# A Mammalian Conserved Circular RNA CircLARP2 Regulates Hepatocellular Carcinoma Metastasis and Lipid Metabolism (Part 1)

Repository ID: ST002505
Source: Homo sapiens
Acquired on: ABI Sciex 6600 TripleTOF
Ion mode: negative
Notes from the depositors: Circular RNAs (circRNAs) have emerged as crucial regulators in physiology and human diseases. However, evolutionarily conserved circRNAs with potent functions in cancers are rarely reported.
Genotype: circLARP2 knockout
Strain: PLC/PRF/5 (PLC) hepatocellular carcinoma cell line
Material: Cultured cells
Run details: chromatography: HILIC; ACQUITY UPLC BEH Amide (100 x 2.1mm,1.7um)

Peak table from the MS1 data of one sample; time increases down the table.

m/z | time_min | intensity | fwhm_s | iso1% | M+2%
149.024 | 0.02 | 1.3e3 | 3 | - | -
158.129 | 0.03 | 1.3e3 | 4 | - | -
227.198 | 0.04 | 1.2e3 | 2 | - | -
248.970 | 0.04 | 3.0e3 | 5 | - | -
265.149 | 0.07 | 1.8e3 | 4 | - | -
180.033 | 0.08 | 4.0e3 | 22 | - | -
220.148 | 0.11 | 2.0e3 | 16 | - | -
141.924 | 0.14 | 1.6e3 | 12 | - | -
154.945 | 0.14 | 1.4e3 | 5 | 19 | -
149.025 | 0.15 | 1.2e3 | 19 | - | -
135.043 | 0.16 | 1.3e3 | 9 | - | -
305.081 | 0.19 | 2.3e3 | 5 | 20 | -
152.034 | 0.19 | 2.1e3 | 22 | - | -
239.124 | 0.20 | 1.1e3 | 7 | - | -
234.159 | 0.20 | 1.0e3 | 5 | - | -
196.011 | 0.21 | 1.3e3 | 17 | - | -
99.927 | 0.23 | 3.9e3 | 4 | - | -
265.145 | 0.23 | 2.2e3 | 4 | - | -
223.025 | 0.23 | 1.4e3 | 5 | - | -
232.928 | 0.23 | 1.1e3 | 4 | - | -
213.054 | 0.24 | 2.7e3 | 4 | - | -
183.139 | 0.24 | 2.3e3 | 6 | 17 | -
183.003 | 0.24 | 1.5e3 | 9 | - | -
137.024 | 0.24 | 1.3e3 | 16 | - | -
172.142 | 0.24 | 1.0e3 | 6 | - | -
114.936 | 0.25 | 1.2e3 | 11 | - | -
232.925 | 0.25 | 1.4e3 | 14 | - | -
233.152 | 0.26 | 2.7e3 | 10 | - | -
172.957 | 0.26 | 1.3e3 | 9 | - | -
141.018 | 0.27 | 3.8e3 | 11 | - | -
239.126 | 0.29 | 1.2e3 | 9 | - | -
171.140 | 0.31 | 7.5e3 | 13 | - | -
154.945 | 0.31 | 1.4e3 | 7 | - | -
135.044 | 0.31 | 1.2e3 | 11 | - | -
94.981 | 0.31 | 1.9e3 | 20 | - | -
664.064 | 0.32 | 1.1e3 | 3 | - | -
235.099 | 0.33 | 2.0e3 | 10 | - | -
232.925 | 0.33 | 1.1e3 | 3 | - | -
283.110 | 0.34 | 6.1e3 | 3 | - | -
99.925 | 0.34 | 3.8e3 | 12 | - | -
